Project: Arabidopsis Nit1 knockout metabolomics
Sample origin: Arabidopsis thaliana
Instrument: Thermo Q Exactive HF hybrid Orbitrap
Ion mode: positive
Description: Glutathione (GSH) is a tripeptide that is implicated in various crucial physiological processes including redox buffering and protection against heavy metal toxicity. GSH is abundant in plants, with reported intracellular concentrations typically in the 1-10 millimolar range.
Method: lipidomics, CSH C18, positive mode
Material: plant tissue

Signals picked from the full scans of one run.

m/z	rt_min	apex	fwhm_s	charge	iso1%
281.1654	6.91	7.9e5	63	-	-
424.7942	6.92	2.6e6	6	2	50
857.6283	6.93	1.6e6	3	1	61
852.6739	6.93	1.4e6	4	1	61
209.0811	6.93	8.9e5	6	-	-
870.5626	6.93	6.2e5	8	-	-
392.2882	6.93	2.1e6	61	-	-
850.6757	6.93	1.2e6	4	1	54
828.6937	6.93	1.0e6	4	1	61
656.6199	6.93	8.2e5	4	1	45
682.6363	6.93	7.8e5	3	-	-
805.6117	6.94	7.3e5	4	1	60
214.1057	6.95	6.0e5	13	-	-
887.5701	6.95	1.0e6	4	1	55
411.7863	6.95	6.9e5	13	-	-
901.5491	6.96	1.7e6	4	1	73
413.2668	6.98	1.4e6	18	1	25
206.0896	6.98	1.2e6	61	-	-
666.6052	6.98	1.0e6	2	1	40
141.0006	7.02	4.1e6	17	-	-
214.0804	7.02	1.5e6	22	-	-
648.5363	7.02	8.6e5	4	1	51
826.6335	7.03	4.7e6	4	1	54
821.6802	7.03	4.3e6	6	1	67
818.7310	7.03	2.0e6	6	-	-
848.6171	7.03	1.3e6	3	1	53
844.7562	7.03	1.1e6	6	1	68
906.7019	7.03	9.1e5	3	1	61
159.0113	7.03	8.2e5	60	-	-
494.5303	7.03	5.1e5	4	1	45
882.6445	7.05	7.7e5	4	1	60
822.6004	7.06	2.6e6	5	1	48
868.6812	7.06	1.4e6	4	-	-
214.1014	7.07	1.4e6	15	-	-
228.1053	7.07	6.8e5	62	-	-
880.6861	7.08	1.9e6	4	1	51
858.7046	7.08	1.6e6	5	1	50
844.5815	7.08	7.9e5	5	-	-
869.6847	7.08	7.8e5	4	-	-
679.6191	7.09	2.9e6	3	1	57
697.6295	7.09	1.8e6	9	1	51
737.6225	7.09	1.7e6	3	1	49
806.5348	7.09	1.7e6	5	1	52
698.2565	7.09	7.7e5	3	1	64
732.6666	7.09	7.5e5	7	1	59
803.5970	7.12	4.7e6	4	1	62
789.6161	7.12	4.2e6	4	1	60
749.6235	7.12	3.8e6	4	1	52
366.2644	7.12	1.9e6	60	-	-
746.6102	7.12	1.6e6	3	-	-
617.6030	7.12	1.3e6	4	1	49
767.6354	7.12	1.1e6	3	1	52
826.6727	7.12	9.5e5	3	1	54
638.5887	7.12	9.2e5	3	1	53
812.6928	7.12	8.8e5	3	1	53
635.6135	7.12	7.7e5	2	1	35
763.6038	7.12	6.1e5	4	1	51
411.7865	7.12	5.4e5	3	2	62
434.8254	7.12	9.3e5	4	2	44
203.1797	7.14	9.7e5	5	1	21
407.3679	7.14	7.2e5	14	-	-
285.2582	7.14	6.0e5	6	-	-
828.7616	7.15	2.7e6	6	1	66
827.7403	7.15	9.4e5	5	-	-
217.1952	7.15	7.0e5	6	-	-
475.4307	7.15	6.0e5	6	1	36
543.4934	7.15	5.6e5	6	1	48
353.3209	7.15	5.2e5	5	1	35
593.5990	7.15	5.1e5	4	1	49
421.3836	7.15	5.0e5	5	1	42
131.1631	7.15	1.4e6	2	-	-
279.1527	7.16	5.5e5	3	-	-
470.4365	7.19	4.5e6	3	1	37
818.2265	7.19	2.6e6	3	1	74
845.6281	7.19	1.5e6	3	1	56
271.2425	7.19	6.9e5	6	-	-
688.6228	7.19	5.7e5	2	1	45
840.6732	7.20	2.4e6	4	1	53
666.6403	7.20	1.4e6	4	-	-
810.6778	7.20	1.3e6	4	1	62
448.8411	7.20	1.2e6	4	2	54
1057.2787	7.20	6.7e5	3	1	85
1056.2772	7.20	6.3e5	3	-	-
216.0948	7.20	9.9e5	56	-	-
141.0006	7.21	4.0e6	34	-	-
214.1019	7.21	1.3e6	8	-	-
667.6444	7.21	7.0e5	3	-	-
214.0743	7.21	5.7e5	10	-	-
765.6175	7.22	3.8e6	4	1	57
640.6245	7.22	1.3e6	3	1	44
529.4048	7.22	8.5e5	3	-	-
896.6747	7.22	7.8e5	4	-	-
764.6361	7.22	7.8e5	3	-	-
708.6508	7.22	7.8e5	7	1	32
871.1093	7.24	1.0e6	3	-	-
593.2767	7.24	9.0e5	6	-	-
909.5286	7.24	8.7e5	6	-	-
218.1471	7.25	5.0e6	4	-	-
784.5487	7.25	1.5e6	6	1	44
840.9863	7.25	1.5e6	6	-	-
856.5498	7.25	1.5e6	5	-	-
903.8639	7.25	1.3e6	6	-	-
808.5480	7.25	1.1e6	3	-	-
841.9316	7.25	9.9e5	4	-	-
904.9227	7.25	7.9e5	6	-	-
870.5651	7.26	1.4e6	4	-	-
872.0543	7.26	1.3e6	3	-	-
812.5600	7.26	1.2e6	4	1	55
857.5524	7.28	9.0e5	3	-	-
998.7452	7.28	7.1e5	3	-	-
978.7534	7.28	6.8e5	3	1	34
304.2156	7.28	5.5e5	3	-	-
850.5982	7.29	1.9e6	6	1	68
895.5619	7.29	2.6e6	7	1	22
828.6925	7.29	1.8e6	4	1	57
868.6456	7.30	1.3e6	3	-	-
425.8019	7.31	1.8e6	12	2	54
144.1749	7.31	6.6e5	9	-	-
581.4940	7.31	5.1e5	3	-	-
882.6443	7.32	3.2e6	3	1	69
620.5771	7.32	2.0e6	4	1	43
816.7242	7.32	1.5e6	3	1	50
279.1524	7.32	6.1e5	3	-	-
720.6306	7.32	7.0e5	4	-	-
840.6470	7.32	5.5e5	3	-	-
904.6268	7.32	5.2e5	2	1	55
805.6850	7.33	2.8e6	4	1	59
800.7284	7.33	1.5e6	5	-	-
749.6902	7.33	1.3e6	6	1	25
828.7611	7.33	6.6e5	4	1	54
697.6296	7.33	6.5e5	4	1	48
821.6818	7.33	5.4e5	2	1	62
788.6045	7.35	4.0e6	5	1	28
898.7353	7.35	1.9e6	5	1	47
608.5413	7.35	1.8e6	5	1	53
214.1020	7.35	1.2e6	6	-	-
920.7179	7.35	1.2e6	3	1	64
798.6412	7.35	1.1e6	9	1	62
721.5967	7.35	1.1e6	3	1	60
764.6356	7.35	8.7e5	3	-	-
219.0478	7.35	7.9e5	8	-	-
436.3427	7.35	6.1e5	6	1	31
750.6212	7.35	6.0e5	5	-	-
214.1056	7.35	5.1e5	4	-	-
901.5485	7.36	1.1e6	6	1	61
229.1226	7.36	9.8e5	4	-	-
214.0804	7.37	1.3e6	4	-	-
247.1669	7.37	5.1e5	6	-	-
475.4306	7.37	7.3e5	7	1	40
279.1523	7.37	6.7e5	4	-	-
809.6574	7.37	6.0e5	4	-	-
814.6329	7.38	1.9e6	5	1	51
595.6511	7.38	8.5e5	3	1	42
627.5510	7.38	7.9e5	4	-	-
716.6413	7.38	6.3e5	3	-	-
810.6787	7.39	1.6e6	4	1	55
694.6141	7.39	5.9e5	2	1	51
710.6669	7.39	3.9e6	5	1	55
859.6428	7.39	3.4e6	3	1	67
765.6181	7.39	2.3e6	3	1	58
191.0706	7.39	7.3e5	5	-	-
997.3111	7.39	5.2e5	2	1	66
833.1684	7.40	1.2e6	3	-	-
797.6456	7.40	6.4e5	4	-	-
819.6267	7.41	1.2e6	3	1	67
902.3200	7.41	9.6e5	4	1	90
896.5648	7.41	7.0e5	6	-	-
835.1476	7.41	6.9e5	2	-	-
208.0567	7.42	4.0e6	4	1	6
859.2526	7.42	3.4e6	4	1	74
208.3068	7.42	3.3e6	4	2	42
397.3834	7.42	3.1e6	4	1	36
208.5563	7.42	2.8e6	4	2	19
208.0630	7.42	2.6e6	4	-	-
883.2519	7.42	2.3e6	4	1	75
208.3131	7.42	2.0e6	4	2	40
208.5626	7.42	1.7e6	4	2	15
817.2174	7.42	1.4e6	4	1	71
810.5566	7.42	8.6e5	4	-	-
304.2113	7.43	1.2e6	5	-	-
862.2531	7.43	8.4e5	4	-	-
159.0306	7.43	8.3e5	3	-	-
285.0101	7.43	7.6e5	5	-	-
215.0881	7.43	7.4e5	3	-	-
304.2060	7.43	6.1e5	3	-	-
217.8896	7.44	5.1e6	4	2	17
217.8964	7.44	3.3e6	4	2	22
218.1403	7.44	3.2e6	3	-	-
218.1471	7.44	2.0e6	4	-	-
531.4931	7.44	1.5e6	2	1	18
597.5456	7.44	1.4e6	4	1	23
395.3678	7.44	1.3e6	4	-	-
685.6659	7.44	8.9e5	3	-	-
764.6354	7.44	8.0e5	2	-	-
257.2268	7.44	7.3e5	3	-	-
135.1170	7.44	6.7e5	3	-	-
393.3522	7.44	6.6e5	3	-	-
635.5021	7.44	6.4e5	5	-	-
808.5500	7.45	4.7e6	5	1	50
748.6850	7.45	2.9e6	4	-	-
